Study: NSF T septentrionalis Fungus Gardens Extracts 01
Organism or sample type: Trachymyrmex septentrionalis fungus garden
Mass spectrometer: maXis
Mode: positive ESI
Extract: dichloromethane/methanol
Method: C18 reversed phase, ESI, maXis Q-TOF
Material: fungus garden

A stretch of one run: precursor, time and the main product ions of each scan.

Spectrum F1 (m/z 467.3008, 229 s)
177.116 [100] / 310.998 [76] / 262.130 [73]
218.101 [71] / 448.228 [71] / 357.018 [68]
240.104 [65] / 201.056 [65] / 435.220 [63]
265.174 [62]

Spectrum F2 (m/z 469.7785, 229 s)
313.199 [100] / 339.979 [96] / 262.122 [90]
337.161 [90] / 375.183 [85] / 379.117 [85]
260.086 [82] / 331.141 [74] / 362.987 [74]
392.190 [72]

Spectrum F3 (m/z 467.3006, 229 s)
352.793 [100] / 447.723 [93] / 316.015 [91]
249.064 [87] / 238.029 [83] / 277.094 [83]
260.862 [79] / 279.158 [75] / 211.058 [73]
377.678 [72]

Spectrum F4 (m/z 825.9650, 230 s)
825.969 [100] / 822.006 [15] / 663.127 [10]
409.242 [10] / 823.035 [10] / 447.915 [10]
792.556 [10] / 824.056 [9] / 220.091 [9]
698.179 [9]

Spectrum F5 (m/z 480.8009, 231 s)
427.090 [100] / 207.081 [93] / 168.104 [88]
203.030 [78] / 372.878 [77] / 479.240 [74]
199.103 [70] / 359.237 [68] / 438.257 [68]
299.056 [63]

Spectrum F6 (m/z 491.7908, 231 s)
479.250 [100] / 379.978 [95] / 469.248 [94]
221.138 [93] / 391.186 [90] / 188.104 [86]
290.846 [86] / 330.155 [81] / 331.177 [81]
240.110 [77]

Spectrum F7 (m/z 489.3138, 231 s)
177.112 [100] / 479.258 [59] / 233.074 [58]
377.926 [56] / 266.992 [54] / 275.000 [53]
218.102 [51] / 220.155 [49] / 309.161 [49]
419.221 [48]

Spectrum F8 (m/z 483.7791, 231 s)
188.097 [100] / 189.063 [96] / 428.176 [90]
375.197 [87] / 262.945 [82] / 320.919 [71]
426.918 [69] / 456.144 [68] / 297.955 [66]
391.190 [66]

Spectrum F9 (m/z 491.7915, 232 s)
331.172 [100] / 295.135 [90] / 175.056 [76]
347.169 [76] / 212.081 [71] / 307.145 [69]
370.934 [67] / 388.891 [66] / 320.974 [63]
407.013 [63]

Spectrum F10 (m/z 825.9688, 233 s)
825.970 [100] / 822.016 [25] / 823.017 [18]
546.765 [9] / 242.134 [7] / 657.992 [7]
792.845 [7] / 303.031 [7] / 492.811 [7]
406.797 [6]

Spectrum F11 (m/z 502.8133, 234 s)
221.277 [100] / 336.894 [73] / 274.032 [72]
316.984 [72] / 248.111 [64] / 259.002 [62]
479.776 [61] / 221.151 [58] / 411.877 [58]
260.120 [54]

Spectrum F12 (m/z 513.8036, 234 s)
177.114 [100] / 199.095 [82] / 435.217 [81]
437.235 [67] / 491.286 [54] / 348.992 [52]
243.126 [50] / 390.443 [49] / 435.243 [48]
240.113 [47]

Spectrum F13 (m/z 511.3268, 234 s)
377.466 [100] / 177.112 [66] / 312.971 [64]
442.482 [62] / 331.171 [59] / 435.237 [55]
420.232 [45] / 368.979 [44] / 380.817 [38]
395.487 [37]

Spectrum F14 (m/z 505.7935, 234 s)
221.135 [100] / 448.992 [79] / 311.964 [59]
350.868 [56] / 324.031 [54] / 236.911 [53]
336.968 [52] / 480.480 [49] / 310.882 [48]
362.017 [46]

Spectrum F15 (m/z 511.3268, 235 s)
177.112 [100] / 424.473 [68] / 391.189 [55]
221.142 [40] / 395.986 [39] / 491.786 [38]
371.923 [36] / 404.494 [35] / 250.928 [35]
381.018 [34]

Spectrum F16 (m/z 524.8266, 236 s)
359.080 [100] / 395.487 [79] / 199.088 [72]
264.945 [69] / 336.948 [67] / 349.197 [66]
442.978 [66] / 371.247 [66] / 317.023 [65]
297.007 [63]

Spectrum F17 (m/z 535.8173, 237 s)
254.928 [100] / 330.155 [96] / 221.132 [88]
398.997 [88] / 303.145 [87] / 384.845 [86]
363.026 [83] / 310.992 [75] / 284.868 [71]
479.215 [71]

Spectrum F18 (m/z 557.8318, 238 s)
481.260 [100] / 221.134 [90] / 435.217 [87]
315.157 [81] / 520.433 [77] / 245.076 [74]
375.207 [71] / 445.788 [70] / 400.848 [67]
178.118 [64]

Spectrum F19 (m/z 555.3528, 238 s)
287.148 [100] / 545.515 [92] / 360.898 [89]
199.130 [87] / 430.085 [83] / 486.288 [81]
391.223 [80] / 469.870 [77] / 327.998 [76]
387.039 [76]

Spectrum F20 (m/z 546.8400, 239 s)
177.112 [100] / 199.122 [97] / 437.226 [89]
169.117 [83] / 429.428 [83] / 545.283 [74]
283.184 [73] / 279.058 [69] / 377.211 [67]
221.142 [61]

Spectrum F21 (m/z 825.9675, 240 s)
825.974 [100] / 822.029 [12] / 314.989 [8]
539.823 [7] / 458.119 [7] / 257.962 [7]
686.777 [6] / 726.439 [6] / 667.944 [6]
306.065 [6]

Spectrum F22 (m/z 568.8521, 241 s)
177.117 [100] / 221.138 [52] / 424.477 [51]
199.126 [47] / 413.452 [41] / 313.199 [37]
416.252 [36] / 467.852 [35] / 388.896 [34]
348.848 [34]

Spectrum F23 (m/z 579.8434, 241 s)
240.119 [100] / 424.482 [98] / 353.387 [95]
393.212 [92] / 391.188 [91] / 177.119 [90]
549.298 [77] / 404.410 [76] / 485.311 [75]
183.054 [72]

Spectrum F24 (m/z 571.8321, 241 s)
549.028 [100] / 349.197 [92] / 433.003 [92]
420.228 [78] / 258.964 [63] / 337.049 [63]
418.394 [61] / 301.115 [56] / 514.973 [56]
177.109 [56]

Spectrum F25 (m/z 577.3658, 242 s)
265.168 [100] / 516.491 [49] / 432.505 [44]
220.163 [40] / 327.204 [39] / 537.046 [37]
333.186 [35] / 424.476 [35] / 349.177 [34]
439.240 [34]

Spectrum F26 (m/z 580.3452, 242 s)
331.169 [100] / 306.664 [84] / 221.138 [71]
284.102 [66] / 431.069 [65] / 217.003 [64]
471.895 [60] / 284.972 [59] / 508.856 [57]
567.275 [54]

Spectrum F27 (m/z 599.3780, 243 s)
221.138 [100] / 553.153 [49] / 579.837 [49]
552.323 [46] / 265.161 [45] / 481.137 [43]
199.124 [42] / 199.092 [41] / 442.985 [38]
177.113 [38]

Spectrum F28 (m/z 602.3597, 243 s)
595.316 [100] / 541.296 [99] / 199.121 [90]
395.200 [89] / 239.152 [88] / 397.075 [87]
371.043 [84] / 221.145 [82] / 337.208 [70]
232.125 [65]

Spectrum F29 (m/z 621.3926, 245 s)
309.184 [100] / 175.098 [76] / 265.169 [72]
562.347 [69] / 188.103 [62] / 237.121 [55]
289.161 [55] / 555.908 [55] / 595.349 [55]
177.108 [54]

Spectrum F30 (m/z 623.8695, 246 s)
622.028 [100] / 188.109 [24] / 540.011 [21]
468.974 [21] / 515.095 [20] / 367.178 [19]
177.126 [17] / 586.876 [16] / 209.046 [16]
177.110 [15]

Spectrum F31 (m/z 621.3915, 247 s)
327.210 [100] / 444.941 [93] / 489.476 [86]
484.889 [77] / 420.958 [70] / 339.389 [68]
270.000 [67] / 338.076 [66] / 583.098 [65]
446.917 [64]

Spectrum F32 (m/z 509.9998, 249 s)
442.485 [100] / 433.473 [86] / 424.472 [81]
443.477 [72] / 328.978 [71] / 368.970 [60]
339.221 [58] / 397.964 [58] / 406.925 [54]
458.211 [53]

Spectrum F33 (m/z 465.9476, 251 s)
424.200 [100] / 336.160 [77] / 291.020 [73]
273.019 [68] / 356.006 [68] / 218.097 [60]
382.934 [60] / 435.240 [60] / 459.197 [59]
398.977 [58]

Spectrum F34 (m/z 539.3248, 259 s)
395.482 [100] / 393.209 [92] / 507.509 [90]
424.492 [78] / 426.480 [59] / 410.413 [57]
463.248 [55] / 391.204 [54] / 210.115 [51]
247.084 [49]

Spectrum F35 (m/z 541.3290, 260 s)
393.222 [100] / 221.138 [86] / 481.266 [80]
424.467 [72] / 177.112 [70] / 437.245 [68]
375.769 [59] / 366.951 [59] / 178.111 [55]
188.105 [55]

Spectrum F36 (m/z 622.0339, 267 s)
622.027 [100] / 221.136 [31] / 459.226 [13]
236.102 [13] / 188.105 [12] / 589.022 [10]
565.319 [10] / 240.153 [10] / 177.111 [9]
579.335 [9]

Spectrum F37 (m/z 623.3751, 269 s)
483.797 [100] / 196.085 [99] / 470.974 [91]
489.275 [89] / 591.343 [86] / 603.333 [77]
360.991 [76] / 463.002 [76] / 479.186 [76]
498.257 [74]

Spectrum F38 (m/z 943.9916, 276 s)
943.988 [100] / 480.484 [16] / 424.475 [11]
902.025 [10] / 874.602 [7] / 726.191 [7]
718.861 [6] / 411.177 [6] / 504.591 [6]
904.045 [6]

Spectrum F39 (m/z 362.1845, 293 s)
185.011 [100] / 203.022 [68] / 285.098 [56]
221.032 [46] / 267.087 [45] / 257.124 [45]
303.112 [29] / 248.117 [26] / 286.105 [25]
351.146 [23]

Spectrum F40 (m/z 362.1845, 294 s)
285.102 [100] / 221.037 [55] / 285.059 [48]
248.114 [47] / 267.087 [38] / 252.980 [33]
322.091 [30] / 207.202 [29] / 324.018 [28]
203.019 [28]

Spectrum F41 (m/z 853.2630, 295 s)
808.004 [100] / 809.005 [30] / 221.140 [11]
177.110 [9] / 850.071 [8] / 219.123 [6]
199.122 [6] / 168.108 [6] / 833.481 [5]
252.137 [5]

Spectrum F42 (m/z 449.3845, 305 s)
337.024 [100] / 225.195 [76] / 393.085 [32]
217.157 [15] / 285.104 [14] / 334.981 [13]
304.746 [13] / 200.935 [12] / 227.138 [11]
379.057 [11]

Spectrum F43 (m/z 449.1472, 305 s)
337.023 [100] / 393.089 [36] / 338.026 [14]
260.997 [8] / 175.015 [7] / 227.049 [6]
394.082 [5] / 176.904 [5] / 331.125 [4]
355.281 [3]

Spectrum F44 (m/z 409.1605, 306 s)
409.163 [100] / 284.920 [16] / 203.035 [8]
276.886 [8] / 197.067 [7] / 232.923 [7]
289.108 [7] / 320.253 [7] / 345.197 [7]
304.132 [7]

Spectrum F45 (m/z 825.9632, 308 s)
825.965 [100] / 823.009 [8] / 807.004 [8]
676.007 [7] / 822.024 [7] / 357.218 [6]
564.944 [6] / 537.072 [6] / 344.779 [6]
549.498 [6]

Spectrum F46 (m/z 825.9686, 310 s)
825.967 [100] / 600.187 [11] / 413.063 [10]
498.007 [10] / 475.956 [10] / 554.201 [9]
219.071 [9] / 371.047 [9] / 187.111 [8]
487.319 [8]

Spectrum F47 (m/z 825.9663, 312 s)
825.972 [100] / 425.154 [70] / 822.020 [16]
569.030 [15] / 365.269 [12] / 454.752 [12]
823.947 [12] / 427.159 [11] / 426.161 [11]
560.048 [10]

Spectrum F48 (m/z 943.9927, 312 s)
943.995 [100] / 425.152 [11] / 370.459 [10]
424.487 [10] / 506.789 [8] / 469.078 [8]
431.468 [8] / 595.034 [8] / 747.009 [7]
262.999 [7]

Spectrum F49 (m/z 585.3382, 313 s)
371.216 [100] / 202.109 [64] / 585.332 [34]
324.213 [31] / 216.122 [23] / 325.228 [20]
373.220 [19] / 372.221 [18] / 342.929 [14]
437.239 [14]

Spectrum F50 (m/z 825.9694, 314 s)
825.969 [100] / 426.187 [11] / 823.032 [11]
252.969 [11] / 812.540 [11] / 822.034 [11]
323.147 [10] / 284.893 [10] / 287.142 [9]
344.154 [9]

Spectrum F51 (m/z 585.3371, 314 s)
216.124 [100] / 371.218 [30] / 324.212 [24]
585.332 [22] / 331.192 [18] / 326.193 [17]
453.295 [15] / 397.238 [11] / 475.944 [10]
500.240 [10]

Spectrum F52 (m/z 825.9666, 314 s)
825.964 [100] / 328.124 [9] / 469.526 [9]
497.379 [9] / 455.461 [9] / 330.161 [8]
610.093 [8] / 822.041 [8] / 581.936 [8]
276.154 [8]

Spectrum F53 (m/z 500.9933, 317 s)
499.248 [100] / 498.484 [13] / 399.156 [9]
395.475 [9] / 267.005 [8] / 296.252 [7]
218.088 [7] / 416.985 [7] / 436.392 [6]
387.022 [6]

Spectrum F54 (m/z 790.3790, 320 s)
387.179 [100] / 267.122 [42] / 409.161 [37]
388.183 [23] / 268.124 [8] / 286.096 [6]
346.122 [4] / 281.104 [4] / 389.188 [4]

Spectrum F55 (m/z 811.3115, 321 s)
425.136 [100] / 409.160 [25] / 426.140 [18]
427.138 [17] / 410.167 [6] / 523.120 [3]

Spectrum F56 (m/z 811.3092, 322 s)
425.142 [100] / 426.146 [33] / 409.160 [22]
427.138 [20] / 466.032 [12] / 426.180 [11]
510.912 [11] / 664.151 [10] / 558.097 [9]
626.082 [9]

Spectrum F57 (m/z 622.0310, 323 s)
622.026 [100] / 540.009 [30] / 477.990 [27]
398.087 [24] / 410.166 [23] / 409.154 [22]
270.977 [19] / 413.968 [16] / 517.282 [15]
403.014 [15]

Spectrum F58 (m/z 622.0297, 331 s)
622.029 [100] / 219.114 [22] / 561.953 [20]
185.954 [18] / 211.137 [18] / 504.259 [17]
465.829 [15] / 279.213 [15] / 455.982 [15]
359.948 [14]

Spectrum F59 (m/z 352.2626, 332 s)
270.182 [100] / 271.200 [21] / 269.169 [15]
272.009 [13] / 272.141 [12] / 214.119 [10]
279.026 [9] / 208.917 [8] / 191.144 [8]
349.230 [7]

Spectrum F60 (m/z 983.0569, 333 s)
922.018 [100] / 458.690 [17] / 555.814 [14]
949.117 [14] / 368.771 [14] / 471.030 [14]
922.990 [14] / 707.838 [13] / 656.928 [13]
478.898 [13]

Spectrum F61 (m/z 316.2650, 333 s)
316.262 [100] / 234.191 [56] / 209.999 [18]
218.151 [16] / 219.988 [16] / 264.937 [13]
216.036 [12] / 229.036 [11] / 226.985 [9]
218.064 [9]

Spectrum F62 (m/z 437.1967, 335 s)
437.191 [100] / 321.079 [16] / 351.095 [14]
247.086 [13] / 316.203 [12] / 295.244 [12]
364.830 [12] / 293.191 [12] / 337.087 [12]
316.291 [11]

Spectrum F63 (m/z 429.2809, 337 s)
429.282 [100] / 387.236 [13] / 242.955 [11]
288.887 [11] / 284.687 [10] / 372.249 [10]
357.033 [9] / 265.134 [8] / 270.985 [8]
381.217 [8]

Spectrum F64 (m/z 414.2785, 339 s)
315.176 [100] / 237.125 [79] / 316.173 [18]
238.134 [15] / 260.889 [13] / 342.193 [12]
251.118 [11] / 260.195 [11] / 215.006 [8]
241.006 [8]

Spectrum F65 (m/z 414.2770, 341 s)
237.126 [100] / 315.172 [37] / 303.099 [21]
238.133 [15] / 271.203 [8] / 290.218 [7]
391.136 [7] / 306.959 [6] / 329.054 [6]
222.020 [6]

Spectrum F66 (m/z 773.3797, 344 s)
331.128 [100] / 387.191 [67] / 409.177 [24]
388.198 [17] / 410.182 [10] / 519.078 [10]
332.136 [9] / 461.181 [8] / 414.919 [8]
175.014 [8]

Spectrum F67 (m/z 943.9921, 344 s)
943.993 [100] / 409.174 [88] / 354.004 [21]
585.234 [21] / 633.234 [19] / 519.059 [18]
578.962 [17] / 557.290 [16] / 643.982 [16]
798.488 [15]

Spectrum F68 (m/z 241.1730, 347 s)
241.174 [100] / 222.642 [31] / 207.077 [21]
207.055 [14] / 213.630 [12]

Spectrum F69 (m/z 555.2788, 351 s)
555.276 [100] / 434.223 [8] / 385.041 [8]
365.013 [7] / 268.986 [7] / 171.140 [6]
361.153 [6] / 364.174 [5] / 282.100 [5]
262.876 [5]

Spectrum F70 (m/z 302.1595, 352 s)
273.078 [100] / 274.078 [43] / 255.069 [29]
238.063 [20] / 237.058 [20] / 220.130 [17]
255.025 [16] / 254.030 [16] / 199.147 [14]
234.178 [14]

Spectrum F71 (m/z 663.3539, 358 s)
663.357 [100] / 602.301 [21] / 362.941 [11]
406.195 [10] / 338.902 [9] / 340.164 [9]
492.941 [8] / 603.305 [8] / 276.039 [8]
438.229 [7]

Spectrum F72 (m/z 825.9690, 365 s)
825.960 [100] / 446.969 [17] / 379.175 [16]
599.073 [14] / 623.000 [13] / 382.136 [12]
565.141 [12] / 513.035 [11] / 769.109 [11]
278.917 [11]

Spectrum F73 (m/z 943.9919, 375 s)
943.993 [100] / 527.255 [20] / 443.041 [17]
299.196 [16] / 414.142 [15] / 304.005 [14]
597.374 [14] / 783.472 [14] / 261.099 [13]
638.140 [13]

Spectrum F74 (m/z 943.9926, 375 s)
943.996 [100] / 827.335 [20] / 550.922 [16]
337.991 [15] / 606.537 [14] / 402.907 [14]
256.163 [12] / 278.219 [12] / 420.151 [12]
678.923 [11]

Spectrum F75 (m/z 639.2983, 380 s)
639.299 [100] / 331.185 [22] / 269.188 [11]
290.942 [11] / 365.112 [10] / 561.662 [10]
552.050 [10] / 459.039 [9] / 555.206 [9]
283.111 [9]

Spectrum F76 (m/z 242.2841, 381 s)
242.281 [100] / 200.145 [14]

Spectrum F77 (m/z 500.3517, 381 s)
401.248 [100] / 402.251 [36] / 267.136 [33]
251.144 [18] / 345.184 [12] / 239.109 [9]
323.201 [9] / 403.260 [6] / 215.981 [6]
324.207 [6]

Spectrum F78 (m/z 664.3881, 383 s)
664.393 [100] / 552.318 [18] / 551.307 [18]
452.234 [10] / 505.300 [5] / 620.362 [5]
565.001 [5] / 363.243 [5] / 602.343 [5]
435.893 [4]

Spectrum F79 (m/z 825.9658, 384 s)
825.969 [100] / 440.062 [21] / 676.982 [21]
551.776 [18] / 615.533 [18] / 411.297 [17]
427.205 [17] / 245.890 [17] / 531.344 [16]
567.089 [16]

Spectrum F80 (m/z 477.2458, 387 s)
477.246 [100] / 397.184 [54] / 398.178 [23]
261.101 [14] / 265.140 [13] / 318.272 [12]
267.048 [10] / 303.814 [9] / 305.815 [8]
400.270 [7]

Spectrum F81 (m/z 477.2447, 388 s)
477.248 [100] / 397.182 [48] / 455.331 [7]
279.235 [6] / 288.051 [6] / 398.186 [6]
259.176 [5] / 399.202 [5] / 223.146 [5]
291.957 [4]

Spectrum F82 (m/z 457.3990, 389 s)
457.399 [100] / 398.324 [58] / 380.317 [22]
381.317 [19] / 384.298 [11] / 205.085 [10]
197.101 [9] / 211.134 [9] / 399.329 [8]
336.316 [8]

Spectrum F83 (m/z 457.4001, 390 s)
457.398 [100] / 398.328 [58] / 380.310 [30]
399.334 [10] / 334.304 [8] / 333.190 [7]
307.232 [7] / 265.132 [6] / 381.325 [6]
234.066 [6]

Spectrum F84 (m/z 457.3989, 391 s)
457.405 [100] / 380.313 [27] / 434.203 [26]
217.188 [24] / 267.176 [21] / 355.202 [20]
221.091 [19] / 215.127 [18] / 363.315 [18]
382.312 [15]

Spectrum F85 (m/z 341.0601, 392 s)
223.078 [100] / 251.073 [53] / 224.076 [22]
195.083 [21] / 179.088 [20] / 233.056 [15]
322.227 [15] / 205.063 [13] / 178.074 [13]
235.209 [12]

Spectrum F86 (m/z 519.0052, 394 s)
353.246 [100] / 354.254 [35] / 395.488 [21]
405.106 [15] / 499.140 [14] / 377.464 [12]
424.481 [11] / 498.479 [10] / 353.932 [9]
480.994 [9]

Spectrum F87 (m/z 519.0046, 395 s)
353.250 [100] / 395.482 [33] / 354.253 [24]
305.143 [23] / 451.481 [22] / 480.166 [20]
269.215 [19] / 195.001 [19] / 468.190 [18]
271.168 [17]

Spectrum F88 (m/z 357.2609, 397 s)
357.262 [100] / 260.018 [28] / 192.142 [12]
184.110 [12] / 196.125 [10] / 233.190 [10]
213.016 [9] / 339.218 [9] / 276.927 [8]
306.936 [8]

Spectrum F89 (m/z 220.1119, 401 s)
220.110 [100] / 204.078 [40] / 218.102 [34]
205.090 [29] / 177.062 [23] / 202.112 [20]
217.092 [20] / 203.074 [18] / 202.080 [16]

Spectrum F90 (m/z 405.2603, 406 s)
405.259 [100] / 219.988 [12] / 293.132 [12]
210.854 [11] / 347.187 [10] / 284.232 [8]
347.232 [7] / 342.871 [7] / 235.143 [7]
329.197 [6]

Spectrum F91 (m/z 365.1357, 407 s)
365.133 [100] / 243.098 [16] / 327.103 [8]
264.915 [8] / 317.127 [8] / 345.960 [8]
247.062 [7] / 346.205 [7] / 362.231 [7]
224.085 [6]

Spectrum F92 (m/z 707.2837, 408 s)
365.135 [100] / 413.143 [27] / 366.136 [25]
479.268 [15] / 248.122 [15] / 303.119 [11]
480.265 [9] / 589.513 [7] / 531.202 [7]
477.251 [7]

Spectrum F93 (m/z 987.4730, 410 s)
531.201 [100] / 533.201 [27] / 532.206 [23]
534.204 [10]

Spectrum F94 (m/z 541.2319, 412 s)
541.228 [100] / 480.264 [20] / 479.261 [15]
495.230 [15] / 453.972 [10] / 349.221 [8]
413.151 [7] / 259.207 [7] / 386.194 [7]
385.189 [6]

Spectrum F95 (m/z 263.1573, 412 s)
207.094 [100] / 263.157 [85] / 208.096 [41]
244.047 [8] / 237.077 [7] / 222.222 [7]
205.080 [5] / 261.136 [5] / 209.102 [4]

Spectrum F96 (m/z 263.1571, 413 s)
263.157 [100] / 207.096 [100] / 197.033 [8]
203.104 [8] / 260.107 [7] / 207.158 [7]
247.039 [7] / 208.099 [5] / 191.148 [3]

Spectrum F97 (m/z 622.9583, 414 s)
322.974 [100] / 323.976 [22] / 321.183 [21]
324.967 [15] / 322.186 [5] / 479.279 [4]
524.459 [4] / 236.949 [4] / 304.993 [3]
421.048 [3]

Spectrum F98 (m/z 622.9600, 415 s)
322.974 [100] / 323.980 [24] / 324.969 [21]
321.186 [18] / 322.181 [13] / 540.019 [6]
322.223 [5] / 477.999 [5] / 322.121 [5]
321.239 [5]

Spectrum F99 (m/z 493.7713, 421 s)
354.697 [100] / 393.278 [57] / 337.208 [51]
297.065 [41] / 330.688 [35] / 281.150 [34]
355.197 [34] / 332.691 [24] / 339.683 [24]
389.097 [23]

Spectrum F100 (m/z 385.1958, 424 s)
303.116 [100] / 275.119 [32] / 304.117 [17]
191.027 [16] / 273.064 [11] / 259.054 [11]
383.189 [10] / 259.148 [10] / 370.094 [9]
279.034 [9]
